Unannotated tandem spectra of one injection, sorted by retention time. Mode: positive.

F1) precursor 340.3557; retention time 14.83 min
Ion m/z | RelativeIntensity
--- | ---
93.0697 | 95
95.0844 | 116
95.1017 | 97
103.0983 | 128
109.1029 | 126
111.1199 | 114
116.9739 | 90
122.1267 | 107
125.0968 | 207
129.8748 | 104
131.0008 | 90
146.9835 | 95
156.1495 | 118
157.1222 | 98
158.1517 | 105
158.9940 | 158
163.0752 | 95
173.2140 | 105
174.9923 | 125
177.1657 | 102
180.9800 | 107
189.0021 | 98
207.2239 | 91
209.1282 | 105
214.2093 | 91
229.0991 | 109
237.1564 | 102
240.2295 | 165
247.2000 | 105
283.2413 | 107
284.3234 | 90
294.1635 | 139
323.2265 | 93
325.2595 | 104
338.3390 | 262
340.3577 | 999

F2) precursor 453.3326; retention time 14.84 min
Ion m/z | RelativeIntensity
--- | ---
111.0822 | 97
111.1136 | 81
122.0344 | 106
133.9728 | 114
145.1074 | 90
161.1290 | 84
183.1417 | 91
187.0363 | 999
187.1283 | 84
187.2316 | 79
189.0092 | 90
191.1852 | 90
197.0583 | 85
200.9681 | 78
205.0464 | 79
233.0692 | 78
237.1113 | 82
242.2805 | 87
247.1656 | 129
267.1740 | 81
295.2555 | 98
339.2189 | 95
339.2481 | 113
350.1755 | 88
353.2629 | 88
357.2297 | 214
359.2543 | 151
360.8304 | 87
378.2499 | 81
379.3138 | 76
394.2137 | 79
408.2697 | 97
419.1576 | 95
437.1013 | 97
451.2004 | 88
453.3386 | 180

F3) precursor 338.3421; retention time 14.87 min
Ion m/z | RelativeIntensity
--- | ---
97.0658 | 400
102.0916 | 422
115.9614 | 392
126.9668 | 385
135.1151 | 459
141.1787 | 459
142.1227 | 392
148.0868 | 518
149.0705 | 400
161.0558 | 422
164.0691 | 429
168.8726 | 511
171.1222 | 422
176.1141 | 429
189.0021 | 429
193.1197 | 400
200.2046 | 562
225.0550 | 407
226.0102 | 584
228.2240 | 481
242.2526 | 466
249.1790 | 481
255.2113 | 474
256.2667 | 718
257.2285 | 429
260.1250 | 407
283.0037 | 466
283.2010 | 392
284.2892 | 429
290.8555 | 400
293.0885 | 459
295.3032 | 407
301.1007 | 392
310.8464 | 422
315.6698 | 429
338.3450 | 999

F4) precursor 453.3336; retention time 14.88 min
Ion m/z | RelativeIntensity
--- | ---
91.0594 | 165
122.9936 | 130
123.1193 | 138
141.1268 | 107
149.0244 | 128
153.0600 | 111
160.9953 | 120
173.0256 | 105
183.0583 | 113
185.0484 | 138
187.0351 | 999
188.0369 | 257
198.0928 | 150
203.1748 | 120
205.0491 | 140
217.1927 | 154
221.0441 | 111
252.1340 | 109
264.2900 | 113
301.1421 | 140
301.3077 | 107
310.9305 | 128
319.3392 | 109
339.2160 | 157
341.2356 | 237
359.2349 | 113
368.1850 | 109
371.1599 | 206
372.0167 | 111
387.1505 | 122
407.1457 | 130
407.2624 | 120
446.1447 | 111
450.4291 | 111
451.0508 | 111
451.3892 | 109

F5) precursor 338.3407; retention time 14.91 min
Ion m/z | RelativeIntensity
--- | ---
91.0576 | 433
98.1084 | 400
100.0891 | 311
102.0896 | 455
111.1261 | 372
117.0663 | 350
119.0880 | 355
131.0827 | 328
142.1202 | 339
149.1069 | 328
149.1312 | 283
153.1338 | 283
171.0493 | 294
175.1447 | 316
176.1062 | 289
198.8797 | 283
199.1209 | 350
200.1994 | 328
215.1382 | 328
215.8794 | 294
220.9527 | 278
228.9001 | 283
236.0280 | 389
236.2388 | 328
247.0592 | 278
256.2586 | 433
256.3080 | 511
259.1320 | 316
263.1602 | 355
264.2221 | 311
281.2275 | 355
290.8589 | 328
291.8530 | 339
295.2177 | 322
336.3070 | 322
338.3396 | 999

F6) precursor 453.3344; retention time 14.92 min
Ion m/z | RelativeIntensity
--- | ---
110.1059 | 120
126.0300 | 91
140.9804 | 96
155.0386 | 85
164.0207 | 88
168.0418 | 91
169.0224 | 88
186.0231 | 91
187.0365 | 999
189.0528 | 83
205.0832 | 86
210.0720 | 94
210.1786 | 113
215.8940 | 111
227.2160 | 126
228.9963 | 91
233.1874 | 86
257.1010 | 88
284.2657 | 102
291.2183 | 86
309.0930 | 99
316.0159 | 83
322.2731 | 91
325.1052 | 92
327.1837 | 116
339.0575 | 85
347.3318 | 85
366.2042 | 91
373.2253 | 85
391.1776 | 91
391.2169 | 85
401.3307 | 85
410.4170 | 91
411.3236 | 88
437.2090 | 103
451.2263 | 114

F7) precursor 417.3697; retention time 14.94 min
Ion m/z | RelativeIntensity
--- | ---
95.0863 | 88
107.0859 | 116
114.8765 | 55
117.0663 | 57
121.0264 | 66
123.0642 | 77
141.0866 | 69
146.9820 | 93
149.0230 | 999
149.0476 | 57
150.0249 | 60
151.0770 | 73
151.9750 | 61
157.0922 | 62
160.1036 | 70
167.1489 | 62
171.1338 | 66
173.1380 | 61
179.1075 | 110
203.0468 | 59
221.0558 | 127
236.0889 | 64
243.2002 | 55
292.0330 | 72
302.1501 | 59
307.1252 | 71
308.1013 | 63
313.2657 | 60
317.1087 | 73
321.1424 | 205
356.2048 | 63
357.1544 | 60
375.2633 | 62
415.2151 | 79
415.3082 | 105
417.3705 | 151

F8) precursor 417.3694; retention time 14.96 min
Ion m/z | RelativeIntensity
--- | ---
107.0797 | 76
119.0885 | 272
136.1210 | 83
146.9690 | 79
146.9923 | 72
149.0239 | 999
150.0260 | 257
151.0746 | 98
153.0574 | 76
163.1081 | 73
164.1506 | 83
170.0422 | 75
171.1484 | 93
191.1769 | 86
193.9767 | 76
198.0621 | 73
203.0376 | 92
205.1203 | 83
217.1313 | 86
221.0578 | 88
225.9744 | 75
252.1278 | 75
256.0981 | 80
261.8656 | 93
268.8857 | 82
279.7229 | 73
295.1154 | 91
306.2585 | 101
308.0247 | 79
313.2060 | 72
321.1395 | 145
326.0306 | 72
339.2128 | 79
359.0917 | 73
415.3329 | 93
417.3711 | 272

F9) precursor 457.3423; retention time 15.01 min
Ion m/z | RelativeIntensity
--- | ---
98.9727 | 80
109.0988 | 91
120.9669 | 171
121.0133 | 94
137.0619 | 94
147.9853 | 81
154.8853 | 80
160.1239 | 110
187.0358 | 164
189.0146 | 78
191.1028 | 81
193.9353 | 91
194.1900 | 93
201.1626 | 81
209.1081 | 87
217.0230 | 85
233.0891 | 182
235.0947 | 93
235.9977 | 80
241.0785 | 90
251.1174 | 121
255.1416 | 93
268.9412 | 83
283.0406 | 83
302.9836 | 81
317.1550 | 80
333.7422 | 84
345.2102 | 277
345.2583 | 81
354.2006 | 88
413.2646 | 91
419.0836 | 87
442.2153 | 80
455.3173 | 150
455.3635 | 130
457.3488 | 999

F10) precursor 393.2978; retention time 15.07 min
Ion m/z | RelativeIntensity
--- | ---
51.0533 | 66
109.1070 | 67
116.9728 | 95
118.9687 | 64
139.9982 | 84
146.0187 | 66
149.0231 | 999
149.1336 | 64
150.0253 | 111
156.9771 | 93
157.9854 | 85
158.9944 | 124
170.9948 | 210
173.0065 | 100
174.9918 | 246
177.0185 | 59
180.1728 | 58
181.0558 | 133
184.8889 | 58
184.9858 | 126
185.0098 | 130
185.0484 | 59
189.0044 | 86
191.0296 | 73
195.0706 | 91
196.0558 | 58
199.0266 | 106
205.8811 | 63
210.0835 | 66
213.0431 | 89
214.9866 | 66
243.0917 | 83
263.7280 | 80
298.1622 | 61
371.2004 | 73
393.2946 | 114

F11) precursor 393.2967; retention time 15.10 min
Ion m/z | RelativeIntensity
--- | ---
116.9738 | 195
130.9995 | 152
140.9945 | 151
144.9771 | 137
145.0155 | 143
149.0230 | 999
150.0262 | 154
151.1576 | 121
153.0206 | 152
155.0001 | 163
156.9800 | 192
158.9948 | 306
167.0385 | 132
168.0315 | 132
170.9954 | 228
173.0113 | 265
174.9901 | 516
179.0347 | 156
181.0533 | 148
183.0300 | 139
184.9840 | 159
185.0092 | 320
187.0025 | 170
189.0049 | 508
195.0682 | 140
199.0004 | 183
199.0235 | 170
203.0194 | 154
213.0430 | 173
243.0854 | 155
312.1514 | 145
313.1677 | 250
323.2607 | 151
331.1687 | 237
349.1870 | 177
393.2968 | 129

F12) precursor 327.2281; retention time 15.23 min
Ion m/z | RelativeIntensity
--- | ---
115.9666 | 267
116.9705 | 136
120.0552 | 123
139.1149 | 169
159.1166 | 183
161.0128 | 129
167.0229 | 132
175.0341 | 125
177.0014 | 121
192.8752 | 196
204.8516 | 120
207.1836 | 178
210.8829 | 281
212.8781 | 123
213.9386 | 158
215.8880 | 482
216.8871 | 296
217.8837 | 256
220.8660 | 372
230.8711 | 192
232.8452 | 176
233.8986 | 473
235.8961 | 270
238.8796 | 176
239.8777 | 129
243.8894 | 169
245.8756 | 187
245.8841 | 143
246.9060 | 121
252.9077 | 140
261.8983 | 457
277.8806 | 129
285.2833 | 203
289.0107 | 121
325.2137 | 212
327.2304 | 999

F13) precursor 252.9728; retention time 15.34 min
Ion m/z | RelativeIntensity
--- | ---
97.9543 | 95
115.9643 | 999
116.9717 | 85
117.9597 | 547
119.0592 | 112
119.9538 | 197
120.9586 | 85
126.9678 | 210
128.9783 | 95
133.9778 | 259
139.9932 | 105
148.9783 | 119
152.9911 | 85
161.1340 | 135
162.9863 | 91
165.0993 | 83
166.9870 | 91
167.8821 | 145
170.0188 | 102
170.8233 | 117
177.0333 | 85
177.0888 | 90
178.0742 | 88
182.0806 | 90
184.9997 | 86
185.1322 | 85
193.0835 | 98
194.0985 | 88
201.8848 | 85
203.9206 | 129
207.8868 | 121
212.9513 | 109
229.9508 | 85
231.9536 | 95
247.9692 | 157
249.0660 | 85

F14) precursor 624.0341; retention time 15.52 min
Ion m/z | RelativeIntensity
--- | ---
125.9927 | 13
168.0002 | 13
204.9726 | 10
208.9644 | 14
274.9344 | 17
287.9503 | 13
290.9294 | 16
291.9377 | 18
309.9485 | 10
311.9444 | 19
329.9507 | 10
331.9507 | 25
333.9474 | 14
351.9632 | 26
393.9709 | 52
395.9645 | 11
413.9762 | 32
414.9803 | 12
415.9691 | 28
455.9868 | 41
457.9840 | 15
475.9919 | 54
477.9899 | 69
478.9903 | 19
540.0060 | 155
541.0100 | 28
558.0173 | 62
559.0135 | 12
602.0339 | 10
622.0289 | 999
624.0339 | 43

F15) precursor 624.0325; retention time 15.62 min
Ion m/z | RelativeIntensity
--- | ---
247.9322 | 12
269.9381 | 10
287.9487 | 15
290.9286 | 16
329.9580 | 14
331.9525 | 24
333.9507 | 11
351.9570 | 13
393.9703 | 27
413.9769 | 25
415.9739 | 25
455.9856 | 27
475.9888 | 22
477.9886 | 67
495.9928 | 10
540.0045 | 154
541.0059 | 15
558.0142 | 55
559.0212 | 10
560.0137 | 10
602.0089 | 11
622.0282 | 999
624.0311 | 38

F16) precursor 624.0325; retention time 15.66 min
Ion m/z | RelativeIntensity
--- | ---
207.9828 | 11
248.9821 | 15
289.9415 | 10
290.9274 | 13
311.9457 | 13
329.9594 | 12
331.9515 | 32
373.9611 | 14
393.9696 | 46
395.9705 | 14
413.9749 | 26
414.9606 | 14
415.9705 | 24
455.9876 | 28
457.9799 | 18
475.9913 | 38
477.9898 | 64
540.0041 | 148
541.0052 | 18
558.0162 | 64
559.0176 | 17
622.0290 | 999
622.1210 | 25
624.0284 | 29

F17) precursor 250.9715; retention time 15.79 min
Ion m/z | RelativeIntensity
--- | ---
90.9040 | 131
91.0595 | 84
97.9903 | 80
113.9638 | 238
114.9618 | 70
115.9608 | 999
116.9602 | 90
117.9592 | 114
117.9983 | 80
131.0827 | 78
131.9683 | 74
133.9710 | 491
135.9286 | 84
136.0166 | 75
141.9592 | 77
143.0008 | 71
151.9750 | 75
166.0483 | 87
166.9768 | 84
170.1044 | 92
172.8635 | 73
175.9400 | 81
177.9178 | 73
184.9376 | 83
185.9255 | 83
187.0167 | 172
195.0273 | 97
198.8966 | 83
203.9360 | 94
206.8902 | 108
210.1325 | 70
214.8875 | 87
243.8392 | 84
245.9638 | 73
247.8879 | 85
248.9061 | 94

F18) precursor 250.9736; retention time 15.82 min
Ion m/z | RelativeIntensity
--- | ---
97.9647 | 51
99.9877 | 55
106.0639 | 61
110.0934 | 47
113.9630 | 159
114.9639 | 113
115.9610 | 999
116.9587 | 74
117.9602 | 50
131.9766 | 98
132.9256 | 66
133.9716 | 315
138.1297 | 47
146.9087 | 68
149.0923 | 54
150.9317 | 51
151.9802 | 55
152.9420 | 58
155.9781 | 50
162.9304 | 75
166.1148 | 66
167.8615 | 71
168.8622 | 61
172.8635 | 58
180.9718 | 63
185.9309 | 71
187.0629 | 55
188.8797 | 68
188.9653 | 51
191.0175 | 47
194.8663 | 56
197.0199 | 53
200.8750 | 55
203.1351 | 49
213.8020 | 57
229.8514 | 64

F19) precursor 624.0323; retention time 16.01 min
Ion m/z | RelativeIntensity
--- | ---
289.9412 | 11
291.9372 | 11
329.9554 | 13
331.9524 | 16
351.9594 | 16
353.9536 | 10
373.9637 | 12
393.9705 | 29
413.9746 | 35
415.9707 | 30
455.9857 | 39
475.9920 | 35
477.9876 | 49
540.0051 | 118
541.0043 | 21
558.0147 | 60
622.0289 | 999
624.0327 | 27

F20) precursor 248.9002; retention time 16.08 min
Ion m/z | RelativeIntensity
--- | ---
69.9232 | 55
89.9626 | 63
91.0594 | 76
113.9647 | 202
114.9617 | 98
115.9603 | 999
115.9827 | 70
116.9759 | 64
118.9903 | 61
124.0882 | 126
131.9465 | 66
131.9740 | 67
133.9691 | 421
137.9656 | 60
143.0007 | 56
149.0923 | 64
156.0947 | 72
165.1120 | 64
166.9767 | 60
168.9268 | 74
174.9074 | 65
175.9294 | 56
181.9169 | 57
183.0151 | 60
185.8821 | 57
186.9133 | 76
193.1276 | 74
198.8712 | 56
199.0254 | 76
206.9491 | 72
207.8823 | 59
208.8751 | 61
225.1174 | 61
225.8756 | 60
226.8835 | 59
247.1216 | 71

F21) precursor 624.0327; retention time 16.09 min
Ion m/z | RelativeIntensity
--- | ---
269.9373 | 11
289.9428 | 16
291.9428 | 11
311.9455 | 10
331.9525 | 17
351.9617 | 12
393.9675 | 52
395.9663 | 12
413.9762 | 23
415.9726 | 20
455.9860 | 27
457.9804 | 10
475.9927 | 31
477.9904 | 54
540.0047 | 128
541.0076 | 20
558.0169 | 40
622.0294 | 999
624.0316 | 27

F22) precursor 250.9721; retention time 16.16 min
Ion m/z | RelativeIntensity
--- | ---
64.9889 | 62
97.9927 | 94
113.9660 | 177
115.0811 | 69
115.9601 | 999
117.9611 | 83
117.9972 | 94
119.0077 | 53
128.9183 | 51
131.9794 | 56
133.9695 | 488
135.0932 | 69
136.0027 | 62
137.9872 | 71
145.0139 | 48
150.9084 | 63
151.9770 | 48
155.1946 | 56
156.8905 | 63
156.9926 | 49
162.9118 | 59
164.9924 | 48
168.0161 | 53
168.9268 | 95
180.8916 | 48
184.9294 | 48
189.9064 | 57
191.0697 | 51
192.9098 | 53
203.9348 | 56
205.0092 | 56
206.9491 | 58
207.0578 | 52
210.9169 | 79
211.1335 | 65
229.9749 | 63

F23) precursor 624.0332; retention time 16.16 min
Ion m/z | RelativeIntensity
--- | ---
125.9930 | 11
289.9430 | 11
290.9268 | 18
291.9381 | 14
331.9525 | 22
351.9609 | 16
373.9668 | 11
393.9723 | 32
413.9759 | 19
415.9720 | 25
455.9870 | 31
457.9854 | 11
475.9933 | 30
477.9884 | 61
540.0060 | 151
541.0068 | 26
558.0146 | 55
622.0298 | 999
624.0350 | 26

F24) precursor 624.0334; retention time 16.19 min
Ion m/z | RelativeIntensity
--- | ---
274.9306 | 14
289.9410 | 19
331.9545 | 28
333.9483 | 11
349.9585 | 16
351.9598 | 20
352.9415 | 11
353.9517 | 14
393.9704 | 42
413.9749 | 25
415.9706 | 25
455.9877 | 29
475.9938 | 34
477.9875 | 78
478.9875 | 16
540.0058 | 157
541.0076 | 10
558.0173 | 63
559.0187 | 13
622.0295 | 999
624.0339 | 36

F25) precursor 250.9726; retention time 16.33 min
Ion m/z | RelativeIntensity
--- | ---
97.9895 | 55
113.9617 | 108
115.9608 | 999
117.9583 | 156
133.9692 | 395
136.0908 | 74
137.0129 | 54
151.9808 | 113
152.9453 | 65
156.8904 | 93
157.0299 | 56
157.1121 | 63
157.9179 | 58
159.9803 | 73
160.9876 | 64
164.0003 | 55
165.0737 | 55
167.9214 | 60
168.9222 | 71
177.9124 | 59
180.8809 | 55
181.0493 | 67
188.8997 | 55
188.9677 | 55
188.9899 | 59
189.8708 | 61
190.8856 | 62
191.0229 | 54
203.9149 | 64
208.9153 | 58
209.0906 | 62
210.8707 | 55
220.9230 | 71
226.8715 | 83
226.9284 | 75
228.9210 | 56

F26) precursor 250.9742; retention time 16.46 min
Ion m/z | RelativeIntensity
--- | ---
69.0731 | 57
85.0304 | 70
97.9529 | 61
97.9706 | 66
97.9902 | 103
113.9641 | 162
115.9595 | 999
116.0041 | 69
117.0039 | 82
131.9734 | 57
133.9703 | 255
134.9199 | 68
134.9737 | 53
137.9662 | 53
145.9801 | 55
149.0122 | 55
149.9416 | 53
156.9925 | 54
162.9811 | 56
167.9413 | 68
170.9089 | 65
177.1258 | 54
178.9266 | 53
180.9129 | 70
186.9615 | 58
191.9498 | 59
192.8680 | 55
193.9682 | 59
194.9525 | 61
198.9245 | 56
199.0955 | 73
205.0148 | 54
216.8793 | 71
225.0220 | 58
229.9899 | 59
233.9255 | 55

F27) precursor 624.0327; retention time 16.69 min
Ion m/z | RelativeIntensity
--- | ---
269.9371 | 17
289.9424 | 11
291.9425 | 13
331.9524 | 14
351.9600 | 10
353.9552 | 11
393.9714 | 39
395.9655 | 11
413.9744 | 22
415.9709 | 26
455.9859 | 28
457.9801 | 11
475.9944 | 28
477.9893 | 54
540.0060 | 143
541.0060 | 14
558.0147 | 36
559.0115 | 11
622.0288 | 999
624.0350 | 27

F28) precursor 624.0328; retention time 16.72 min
Ion m/z | RelativeIntensity
--- | ---
204.9747 | 11
245.9399 | 12
269.9386 | 12
288.9320 | 13
289.9425 | 17
290.9258 | 16
291.9380 | 12
329.9566 | 16
331.9526 | 31
333.9493 | 11
351.9607 | 21
354.9405 | 12
373.9636 | 10
393.9711 | 51
413.9763 | 22
415.9719 | 32
455.9869 | 49
457.9824 | 16
475.9925 | 49
476.9978 | 11
477.9899 | 68
478.9872 | 11
494.0027 | 13
540.0053 | 130
541.0069 | 27
558.0157 | 55
622.0292 | 999
624.0318 | 34

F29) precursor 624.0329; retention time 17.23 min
Ion m/z | RelativeIntensity
--- | ---
267.9380 | 10
269.9385 | 11
289.9438 | 10
290.9266 | 13
291.9373 | 13
311.9469 | 15
329.9564 | 10
331.9523 | 29
351.9608 | 28
353.9550 | 13
373.9656 | 15
393.9700 | 36
413.9763 | 20
415.9719 | 17
455.9883 | 30
475.9942 | 42
477.9890 | 78
540.0060 | 187
541.0071 | 24
558.0163 | 60
622.0294 | 999
624.0326 | 33

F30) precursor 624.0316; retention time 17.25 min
Ion m/z | RelativeIntensity
--- | ---
287.9480 | 10
289.9407 | 16
291.9384 | 15
331.9529 | 36
333.9531 | 11
351.9602 | 16
393.9703 | 42
413.9778 | 20
415.9722 | 28
455.9874 | 24
475.9933 | 42
477.9889 | 58
478.9748 | 14
540.0062 | 163
541.0085 | 19
558.0140 | 57
559.0157 | 12
622.0289 | 999
624.0370 | 32

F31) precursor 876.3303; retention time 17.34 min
Ion m/z | RelativeIntensity
--- | ---
109.0308 | 74
111.0453 | 97
126.0612 | 61
127.0338 | 60
128.0697 | 66
129.0548 | 122
137.1013 | 67
145.0450 | 57
146.0807 | 133
156.8879 | 77
163.0574 | 57
170.0843 | 126
188.0916 | 999
189.0950 | 91
190.0942 | 79
195.0577 | 62
217.0990 | 88
231.0885 | 58
235.0882 | 63
261.0938 | 71
273.1065 | 57
280.1317 | 61
314.1172 | 64
334.1463 | 93
350.1417 | 117
359.2481 | 67
597.5028 | 60
603.0645 | 56
606.1095 | 69
607.0788 | 56
609.8786 | 82
634.3146 | 64
661.4628 | 84
677.2247 | 72
685.0427 | 65
694.9423 | 75

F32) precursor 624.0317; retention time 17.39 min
Ion m/z | RelativeIntensity
--- | ---
269.9356 | 11
289.9432 | 11
290.9280 | 10
331.9523 | 23
333.9471 | 11
351.9579 | 21
391.9740 | 12
393.9704 | 31
413.9770 | 22
415.9749 | 23
455.9861 | 30
457.9823 | 16
475.9906 | 42
477.9890 | 63
478.9894 | 12
540.0050 | 115
541.0084 | 18
558.0172 | 34
622.0297 | 999
624.0333 | 30

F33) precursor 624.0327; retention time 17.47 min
Ion m/z | RelativeIntensity
--- | ---
269.9356 | 15
289.9434 | 16
290.9282 | 10
311.9491 | 10
331.9528 | 12
351.9602 | 13
373.9596 | 13
391.9787 | 14
393.9709 | 33
413.9753 | 23
415.9708 | 20
455.9858 | 34
457.9816 | 12
475.9911 | 26
477.9885 | 68
540.0069 | 123
541.0060 | 13
558.0149 | 49
559.0185 | 11
622.0283 | 999
624.0345 | 19

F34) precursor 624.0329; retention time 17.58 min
Ion m/z | RelativeIntensity
--- | ---
269.9363 | 16
289.9452 | 17
290.9291 | 11
331.9524 | 16
351.9582 | 15
393.9704 | 25
413.9762 | 22
415.9717 | 21
455.9865 | 26
475.9917 | 36
477.9880 | 51
478.9789 | 20
540.0048 | 135
541.0070 | 24
558.0164 | 38
622.0287 | 999
624.0324 | 25

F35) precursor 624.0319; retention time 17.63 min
Ion m/z | RelativeIntensity
--- | ---
269.9337 | 11
289.9423 | 18
290.9243 | 10
311.9477 | 11
331.9553 | 21
351.9597 | 18
391.9735 | 13
393.9702 | 39
413.9731 | 17
415.9719 | 25
455.9893 | 34
475.9932 | 24
477.9908 | 56
540.0066 | 143
541.0080 | 18
558.0146 | 53
559.0143 | 10
622.0291 | 999
624.0324 | 23

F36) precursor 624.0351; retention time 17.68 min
Ion m/z | RelativeIntensity
--- | ---
269.9981 | 10
289.9440 | 14
290.9271 | 12
331.9545 | 29
351.9617 | 14
353.9553 | 13
373.9648 | 11
393.9690 | 32
413.9755 | 25
415.9692 | 18
455.9875 | 44
475.9933 | 38
477.9871 | 74
478.9859 | 10
540.0057 | 135
541.0081 | 16
558.0161 | 39
622.0286 | 999
624.0341 | 29

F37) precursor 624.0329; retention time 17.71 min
Ion m/z | RelativeIntensity
--- | ---
287.9478 | 12
289.9427 | 13
290.9261 | 12
329.9592 | 14
331.9526 | 35
333.9494 | 12
351.9588 | 19
353.9557 | 11
393.9694 | 39
413.9763 | 32
415.9717 | 27
455.9847 | 45
457.9844 | 14
475.9937 | 33
477.9872 | 69
478.9824 | 15
540.0056 | 135
541.0091 | 27
558.0175 | 70
622.0298 | 999
624.0327 | 26

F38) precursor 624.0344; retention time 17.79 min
Ion m/z | RelativeIntensity
--- | ---
245.9372 | 14
289.9435 | 10
290.9291 | 14
311.9470 | 11
331.9540 | 25
351.9551 | 25
393.9705 | 31
413.9770 | 22
415.9703 | 18
455.9844 | 30
457.9831 | 10
475.9950 | 28
477.9891 | 72
540.0064 | 120
541.0078 | 28
558.0168 | 56
622.0287 | 999
624.0314 | 22

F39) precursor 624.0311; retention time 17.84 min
Ion m/z | RelativeIntensity
--- | ---
246.9226 | 11
248.9778 | 10
269.9359 | 22
289.9420 | 13
290.9257 | 13
291.9375 | 14
311.9448 | 16
331.9541 | 31
351.9618 | 34
352.9414 | 13
393.9706 | 39
413.9729 | 27
414.9695 | 11
415.9705 | 32
416.9606 | 10
455.9861 | 41
475.9922 | 41
477.9899 | 77
540.0059 | 138
541.0084 | 18
558.0157 | 55
622.0289 | 999
624.0313 | 29

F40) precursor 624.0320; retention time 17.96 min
Ion m/z | RelativeIntensity
--- | ---
289.9423 | 21
290.9279 | 11
311.9523 | 11
331.9533 | 21
351.9591 | 18
373.9658 | 15
393.9710 | 39
395.9687 | 13
413.9752 | 18
414.9705 | 11
415.9757 | 25
455.9912 | 39
457.9869 | 18
475.9942 | 33
476.9938 | 11
477.9894 | 65
478.9892 | 13
540.0067 | 133
541.0137 | 18
558.0157 | 44
622.0291 | 999
624.0308 | 27

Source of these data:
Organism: Homo sapiens
Acquired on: maXis
Study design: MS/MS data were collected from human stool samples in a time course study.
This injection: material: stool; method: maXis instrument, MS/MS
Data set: Human Stool Study from Human Stool
Tags: Human, Time Course, Stool
MassIVE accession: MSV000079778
